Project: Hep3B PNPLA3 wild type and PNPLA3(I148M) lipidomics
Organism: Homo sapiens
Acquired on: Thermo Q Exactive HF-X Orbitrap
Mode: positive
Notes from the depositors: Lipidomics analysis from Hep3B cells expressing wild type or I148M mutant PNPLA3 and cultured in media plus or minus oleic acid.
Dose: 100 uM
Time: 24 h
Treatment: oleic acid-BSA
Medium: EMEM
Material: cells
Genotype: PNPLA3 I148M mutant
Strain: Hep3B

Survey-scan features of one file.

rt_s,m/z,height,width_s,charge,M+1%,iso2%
733,512.4154,1.0e6,55,-,-,-
733,708.5538,9.8e5,9,1,49,-
733,659.5437,8.9e5,10,-,-,-
733,666.6012,8.1e5,23,-,-,-
733,848.6181,7.4e5,24,1,62,-
733,526.5190,6.7e5,7,1,43,-
734,918.6060,3.9e6,6,1,58,19
734,641.5499,2.7e6,8,1,55,-
734,719.6066,2.7e6,12,-,-,-
734,901.5792,1.2e6,7,1,58,-
735,663.4946,6.3e5,9,-,-,-
736,838.5586,4.3e6,10,1,60,-
736,658.5404,1.4e6,10,-,-,-
736,227.0701,1.3e6,39,-,-,-
736,702.6511,1.1e6,26,-,-,-
737,836.5439,2.8e6,12,1,50,-
737,886.6315,2.4e6,15,-,-,-
737,683.6083,1.8e6,26,1,54,-
737,665.5981,1.4e6,23,-,-,-
737,720.6084,1.4e6,13,1,28,-
737,657.5928,1.3e6,26,-,-,-
737,668.6163,1.0e6,37,-,-,-
737,695.6442,7.0e5,11,1,36,-
737,804.5530,5.6e5,16,-,-,-
737,679.4694,5.5e5,8,-,-,-
737,271.1513,5.2e5,13,-,-,-
737,852.5080,5.2e5,7,-,-,-
738,686.6273,4.4e6,39,-,-,-
738,591.5342,2.3e6,15,-,-,-
738,745.6562,2.1e6,16,-,-,-
738,742.5742,1.8e6,17,-,-,-
738,482.4049,1.3e6,24,-,-,-
738,707.6055,1.1e6,26,-,-,-
738,723.5107,6.6e5,24,-,-,-
738,670.5400,5.6e5,7,-,-,-
738,888.6377,5.4e5,11,-,-,-
738,804.6079,5.3e5,6,-,-,-
739,572.5245,1.4e6,6,1,38,-
739,729.6605,1.3e6,17,1,39,-
739,724.6043,1.1e6,25,1,26,-
739,833.6519,7.2e5,12,-,-,-
739,844.5841,1.7e6,8,1,63,-
739,707.4903,5.4e5,19,-,-,-
740,274.2738,1.8e6,22,-,-,-
740,718.6458,9.5e5,25,-,-,-
740,743.5773,9.2e5,16,-,-,-
740,496.4206,8.7e5,48,-,-,-
740,708.6090,7.3e5,11,-,-,-
740,613.4797,6.4e5,11,-,-,-
740,338.3414,5.5e5,24,-,-,-
741,665.6549,2.1e6,34,1,49,-
741,723.6015,2.1e6,22,-,-,-
741,570.4573,1.8e6,37,-,-,-
741,313.3210,6.2e5,22,-,-,-
741,452.3943,5.5e5,25,-,-,-
742,703.6250,2.4e6,27,-,-,-
742,586.5168,1.6e6,10,-,-,-
742,587.4642,1.1e6,13,-,-,-
742,608.5246,6.7e5,10,-,-,-
742,810.6886,5.8e5,11,-,-,-
743,681.6502,5.1e6,31,1,51,-
743,577.5187,3.3e6,12,1,39,11
743,614.4836,1.9e6,30,-,-,-
743,667.6130,1.8e6,32,-,-,-
743,600.4677,1.2e6,63,-,-,-
743,540.4471,1.1e6,21,-,-,-
743,700.5268,6.6e5,11,-,-,-
743,817.5907,5.4e5,4,-,-,-
744,584.4730,1.1e6,23,-,-,-
744,866.5888,6.3e5,7,1,70,-
744,684.5555,5.8e5,4,-,-,-
744,658.5956,5.7e5,19,-,-,-
745,603.5343,3.3e6,9,1,48,-
745,658.5094,1.5e6,23,-,-,-
745,699.6034,1.0e6,26,-,-,-
745,632.5245,7.8e5,6,-,-,-
745,587.5199,6.4e5,8,-,-,-
745,438.3786,6.2e5,26,-,-,-
745,737.5083,5.6e5,5,-,-,-
745,726.5420,5.5e5,10,-,-,-
746,718.5735,7.4e6,15,1,39,7
746,882.5981,1.9e6,5,1,48,-
746,644.4938,1.2e6,59,-,-,-
746,702.5358,1.2e6,40,-,-,-
747,856.5819,3.8e6,5,1,62,-
747,858.5974,3.6e6,6,1,46,-
747,744.5892,2.7e6,12,1,46,-
747,564.5347,2.6e6,9,1,42,-
747,546.5243,2.4e6,9,-,-,-
747,547.5277,1.4e6,8,-,-,-
748,757.6204,4.4e6,6,1,46,-
748,655.5655,3.0e6,5,-,-,-
748,780.5902,2.2e6,4,1,52,-
748,828.5741,1.9e6,8,-,-,-
748,820.6200,1.2e6,4,-,-,-
748,932.6215,5.1e6,5,1,44,-
748,740.4199,3.7e6,3,-,-,-
748,728.7875,3.5e6,4,-,-,-
748,772.5257,2.0e6,4,-,-,-
748,915.5956,1.2e6,4,-,-,-
748,1466.1695,1.2e6,3,-,-,-
749,1468.1293,7.6e6,4,1,82,56
749,1570.1730,2.4e6,3,-,-,-
749,1491.1870,2.3e6,7,1,97,-
749,798.5406,2.3e6,11,1,61,-
749,1595.1789,2.1e6,4,1,110,72
749,1545.1634,1.3e6,4,-,-,-
749,1569.1667,9.9e5,5,-,-,-
750,1542.1429,2.2e6,6,-,-,-
750,1506.1431,2.2e6,5,-,-,-
750,1518.1411,2.2e6,4,-,-,-
750,1503.1162,1.8e6,4,-,-,-
750,734.9321,1.5e6,5,-,-,-
751,1529.1345,2.6e6,10,-,-,-
752,906.6054,4.9e6,7,1,65,-
752,771.5733,2.4e6,10,2,126,-
752,1531.1467,1.9e6,12,2,135,-
752,765.5995,1.7e6,7,-,-,-
753,629.5496,6.7e6,6,1,27,-
753,302.7933,2.0e6,9,-,-,-
754,767.7725,5.2e6,10,-,-,-
754,1900.4539,3.1e6,7,1,79,-
754,761.4353,2.4e6,8,-,-,-
754,1527.1193,1.4e6,6,1,132,-
754,755.4777,5.3e6,10,-,-,-
754,1900.9531,2.5e6,5,-,-,-
754,1151.3610,2.0e6,7,2,132,-
754,1521.2818,1.8e6,7,-,-,-
755,760.9709,6.0e6,11,1,43,-
756,780.0579,2.3e6,7,-,-,-
756,1544.1543,2.1e6,14,-,-,-
756,302.7900,1.8e6,16,-,-,-
756,761.4162,1.8e6,9,-,-,-
757,651.5349,4.1e6,6,-,-,-
757,1913.9605,3.5e6,5,-,-,-
757,761.9854,2.3e6,6,-,-,-
758,214.3959,5.2e6,14,-,-,-
759,1578.1484,6.8e6,8,1,112,61
761,786.4896,6.5e6,12,1,53,-
761,692.5227,2.1e6,7,-,-,-
761,791.6160,1.5e6,10,-,-,-
762,794.1080,4.7e6,10,-,-,-
762,214.3991,4.5e6,16,-,-,-
762,786.4656,4.3e6,12,-,-,-
762,840.5736,3.7e6,11,-,-,-
762,1190.8903,2.6e6,5,-,-,-
762,782.1704,1.9e6,7,-,-,-
763,787.7133,4.2e6,12,-,-,-
763,788.0141,2.0e6,16,-,-,-
763,787.2105,1.9e6,10,-,-,-
763,1557.6672,1.8e6,9,-,-,-
764,786.1833,4.0e6,14,1,63,-
764,786.9939,3.7e6,16,1,53,-
764,1570.6744,2.2e6,8,-,-,-
765,908.6221,3.2e6,6,1,71,-
765,631.5656,3.0e6,7,-,-,-
765,734.6065,1.5e6,6,-,-,-
766,1478.1139,6.3e6,11,1,102,47
766,787.0101,4.2e6,16,-,-,-
766,841.5788,2.7e6,7,-,-,-
766,1595.1770,2.0e6,8,-,-,-
767,781.1802,5.9e6,11,-,-,-
767,606.5523,4.2e6,5,-,-,-
767,1571.1787,2.9e6,14,-,-,-
767,865.5795,2.2e6,6,-,-,-
767,882.6067,7.2e6,6,1,37,-
767,1436.0694,3.5e6,6,1,84,-
767,756.5522,2.5e6,10,-,-,-
767,797.5893,2.3e6,9,-,-,-
767,814.5606,2.0e6,9,-,-,-
768,740.5199,2.9e6,7,-,-,-
771,1596.1926,4.0e6,16,1,94,55
772,751.5433,1.5e6,8,-,-,-
772,1552.1258,1.4e6,7,-,-,-
773,964.9090,3.8e6,6,-,-,-
773,1868.8914,1.9e6,5,-,-,-
773,1902.4241,1.7e6,4,2,140,-
773,1859.8725,2.8e6,4,2,149,-
773,1488.6020,2.3e6,5,1,76,-
773,764.5422,2.1e6,16,-,-,-
773,744.9212,1.9e6,9,-,-,-
773,830.6380,1.3e6,7,-,-,-
774,750.5317,3.5e6,5,-,-,-
774,1893.3949,1.8e6,6,-,-,-
775,1881.3976,3.2e6,5,2,138,-
775,1511.0890,2.0e6,7,-,-,-
775,1872.8773,1.9e6,5,-,-,-
775,214.3927,1.9e6,10,-,-,-
775,866.5889,1.4e6,7,-,-,-
776,750.5252,1.7e6,7,-,-,-
777,738.6520,2.6e6,3,-,-,-
777,811.6489,1.3e6,11,-,-,-
778,654.5524,1.2e6,6,-,-,-
779,985.8814,5.9e6,10,1,31,-
779,1000.9002,2.3e6,7,1,76,-
780,1562.1155,4.3e6,12,1,92,-
780,1534.1011,3.8e6,5,1,91,-
780,1578.1475,3.5e6,10,1,106,78
780,1908.3835,1.5e6,5,-,-,-
780,801.6182,1.4e6,9,-,-,-
780,1896.8821,1.2e6,5,-,-,-
780,1565.1319,1.1e6,12,-,-,-
780,1920.8787,2.8e6,4,-,-,-
780,1584.1186,2.1e6,12,-,-,-
780,1919.3794,1.6e6,3,2,128,-
780,1908.8801,1.6e6,4,-,-,-
780,1005.8561,1.3e6,11,1,97,-
781,963.9053,4.4e6,9,-,-,-
781,1929.4017,1.7e6,5,1,72,99
781,341.3046,1.6e6,6,-,-,-
782,1931.8831,2.0e6,4,-,-,-
782,1547.5994,1.5e6,5,-,-,-
782,1921.3799,1.4e6,8,-,-,-
783,658.5398,6.3e6,11,1,45,-
783,768.6182,5.9e6,7,1,49,-
783,820.5830,5.8e6,8,1,56,18
783,762.3674,3.7e6,7,-,-,-
783,774.8167,3.6e6,7,-,-,-
783,1486.0838,2.6e6,7,1,104,-
783,763.3557,2.1e6,6,-,-,-
783,800.6147,2.1e6,11,-,-,-
783,806.5045,1.9e6,6,-,-,-
783,775.8336,1.8e6,6,-,-,-
783,534.5238,1.6e6,8,-,-,-
783,932.6201,1.5e6,5,-,-,-
783,965.9125,1.4e6,8,-,-,-
783,786.7341,1.4e6,8,-,-,-
783,313.2732,1.2e6,8,-,-,-
783,1542.1409,1.1e6,10,-,-,-
784,934.6355,1.1e6,5,-,-,-
784,1942.8872,7.0e5,4,-,-,-
785,1564.1241,2.4e6,11,-,-,-
785,541.5381,8.9e5,4,-,-,-
786,577.5186,3.7e6,7,1,33,-
786,1581.1678,2.9e6,17,1,48,-
786,794.1042,1.5e6,8,-,-,-
786,754.4909,1.5e6,10,-,-,-
786,766.7522,1.5e6,7,-,-,-
786,537.5351,1.3e6,17,-,-,-
786,540.5342,1.3e6,6,-,-,-
786,790.6225,1.0e6,11,-,-,-
786,793.5680,3.2e6,17,-,-,-
786,653.5493,2.5e6,8,-,-,-
786,1585.1228,2.0e6,12,1,61,-
786,755.4805,9.6e5,6,-,-,-
787,733.6210,6.2e6,12,-,-,-
787,339.2890,4.3e6,10,-,-,-
787,787.5184,2.2e6,21,-,-,-
787,760.6666,2.1e6,7,-,-,-
787,777.5639,1.5e6,10,1,66,-
787,1477.1093,1.1e6,10,1,65,-
787,1552.1311,7.6e5,17,-,-,-
788,760.5033,2.0e6,19,-,-,-
788,754.6160,2.0e6,38,-,-,-
788,787.5351,2.0e6,19,-,-,-
788,1576.1448,1.8e6,16,1,123,-
788,866.5895,1.7e6,11,-,-,-
788,751.5936,6.0e5,9,-,-,-
789,786.7103,1.6e6,19,-,-,-
789,828.5735,1.2e6,8,-,-,-
790,667.5291,3.4e6,9,1,42,-
790,815.6251,2.6e6,21,-,-,-
790,1475.1060,2.1e6,8,1,81,-
790,385.2734,1.4e6,10,-,-,-
790,1449.0874,1.3e6,8,1,88,69
790,858.5976,8.0e5,9,-,-,-
791,689.5111,4.9e6,7,1,44,-
791,834.5976,4.2e6,50,1,64,-
791,824.5563,3.6e6,22,-,-,-
791,734.6231,3.0e6,13,-,-,-
791,832.5826,3.0e6,23,1,52,-
791,705.4849,2.9e6,7,1,41,-
791,703.5741,1.4e6,39,-,-,-
791,340.2925,1.2e6,10,-,-,-
791,826.5582,1.1e6,26,-,-,-
791,828.5082,6.0e5,18,-,-,-
792,805.5777,2.4e6,21,-,-,-
792,850.5630,8.3e5,19,-,-,-
792,630.5534,6.3e5,11,-,-,-
793,787.0181,8.2e5,8,-,-,-
794,550.6284,2.5e6,11,1,49,-
794,1533.1551,6.4e5,10,-,-,-
794,1551.1296,6.1e5,10,-,-,-
794,804.5744,4.7e6,21,-,-,-
794,1506.1376,9.8e5,14,-,-,-
794,1335.8507,8.0e5,7,1,88,-
794,870.5522,7.1e5,17,-,-,-
794,792.6059,7.1e5,12,-,-,-
794,1540.1276,5.3e5,10,1,117,-
795,766.5354,5.4e6,11,1,41,-
795,1488.0991,2.1e6,7,1,90,55
795,825.5592,1.9e6,25,-,-,-
795,214.3930,1.7e6,12,-,-,-
795,1519.1495,8.5e5,9,-,-,-
795,798.0921,7.0e5,15,-,-,-
795,782.6046,6.2e5,15,-,-,-
795,782.5060,5.4e5,6,-,-,-
796,786.7345,9.4e5,9,-,-,-
796,775.5618,6.2e5,5,-,-,-
797,809.6494,2.4e6,19,1,35,-
797,752.5588,2.0e6,8,1,41,-
797,282.2791,1.1e6,10,-,-,-
797,1148.7655,1.0e6,6,1,95,-
797,1553.1325,6.9e5,12,-,-,-
797,591.5343,6.8e5,10,-,-,-
798,783.5710,7.4e6,30,-,-,-
798,660.5557,1.7e6,10,-,-,-
798,661.5591,1.2e6,7,-,-,-
798,566.5503,1.2e6,7,1,47,-
799,760.2206,6.3e6,14,1,48,25
799,944.5576,8.2e5,20,-,-,-
800,759.2220,7.5e6,15,-,-,-
800,799.6004,1.2e6,28,-,-,-
800,840.5759,9.5e5,13,-,-,-
800,842.5894,9.4e5,10,1,59,-
800,934.6371,5.4e5,4,-,-,-
800,804.6196,1.1e6,24,1,58,-
800,876.5694,8.3e5,13,-,-,-
800,802.5764,5.7e5,11,-,-,-
800,888.6471,5.2e5,31,-,-,-
801,830.6372,2.0e6,25,1,66,23
801,913.5774,9.4e5,4,1,56,-
801,1001.9048,8.0e5,27,-,-,-
801,786.1947,5.4e5,14,-,-,-
802,631.5655,5.8e6,8,1,49,11
802,908.6214,5.5e6,6,1,54,18
802,891.5952,2.2e6,6,1,59,-
802,793.0868,1.8e6,10,-,-,-
802,755.6188,5.8e5,8,-,-,-
802,838.5587,5.3e5,20,-,-,-
803,756.5529,7.1e6,9,1,45,-
803,818.6060,4.5e6,17,1,60,-
803,759.6364,2.5e6,14,-,-,-
803,798.5414,2.3e6,22,1,52,25
803,729.6591,1.0e6,19,-,-,-
803,877.5720,5.8e5,12,-,-,-
804,771.6346,1.0e6,13,1,48,-
804,829.6783,8.0e5,10,1,54,-
804,1563.1521,6.4e5,4,1,55,-
805,1027.9122,1.1e6,19,-,-,-
806,745.6212,6.5e6,16,-,-,-
806,1106.7554,2.8e6,8,1,68,27
806,737.5877,8.2e5,7,-,-,-
806,1128.7377,6.8e5,7,1,55,-
806,708.6091,6.1e5,18,-,-,-
807,745.6569,1.7e6,18,1,45,-
807,718.6455,1.3e6,60,-,-,-
807,1006.8601,9.7e5,22,-,-,-
807,1123.7815,8.1e5,8,1,60,-
807,741.5423,6.5e5,4,1,70,-
808,806.5689,3.1e6,10,1,50,-
808,563.4639,1.5e6,5,1,37,-
808,271.1514,5.4e5,16,-,-,-
808,1129.9553,1.5e6,4,1,79,28
808,1309.8344,1.1e6,7,1,82,43
808,1349.0573,8.3e5,9,1,102,45
808,1028.9169,7.2e5,24,-,-,-
809,1375.0731,1.1e6,9,1,89,41
809,1326.8622,7.6e5,6,1,59,-
810,605.4538,3.5e6,7,1,42,13
810,848.6170,7.5e5,10,1,64,-
811,584.5245,6.3e6,8,1,46,-
811,1155.9708,4.6e6,5,1,81,29
811,746.6252,3.0e6,15,1,25,-
811,285.2422,2.2e6,7,1,24,-
811,706.5377,1.7e6,10,1,53,-
811,850.6310,1.2e6,23,1,54,-
812,549.4874,2.1e6,9,1,41,-
812,760.5032,8.3e5,4,-,-,-
812,688.5504,8.2e5,4,1,56,-
812,846.5998,5.6e5,10,-,-,-
813,639.4955,6.6e6,10,1,37,12
813,1080.7398,5.9e6,7,1,59,22
813,1097.7665,1.2e6,7,1,64,-
813,617.5127,1.1e6,8,1,52,-
813,1205.9865,8.9e5,8,1,89,-
813,672.5253,8.5e5,72,-,-,-
813,683.6568,8.4e5,71,-,-,-
814,655.4693,2.2e6,10,1,46,24
814,1232.0014,2.1e6,8,1,77,46
814,1102.7212,1.0e6,6,1,65,-
814,586.5314,5.6e5,8,-,-,-
815,820.5832,7.7e6,8,1,53,-
815,634.5401,6.3e6,9,1,40,13
815,862.6307,3.6e6,18,1,68,-
815,713.6552,7.3e5,58,-,-,-
815,1282.0193,6.6e5,5,1,87,-
815,676.5267,1.3e6,8,1,41,-
815,287.2367,7.2e5,7,-,-,-
815,818.5673,6.6e5,13,-,-,-
815,1561.2011,5.6e5,22,-,-,-
815,230.1237,5.2e5,37,-,-,-
816,1308.0347,1.3e6,7,1,88,62
816,1451.1039,7.9e5,8,1,96,-
816,655.5656,5.6e5,10,-,-,-
816,1413.0899,5.3e5,5,-,-,-
817,643.5290,5.1e6,9,1,39,-
817,1258.0180,3.0e6,7,1,73,33
817,361.2732,1.8e6,10,-,-,-
817,1507.1493,8.8e5,6,-,-,-
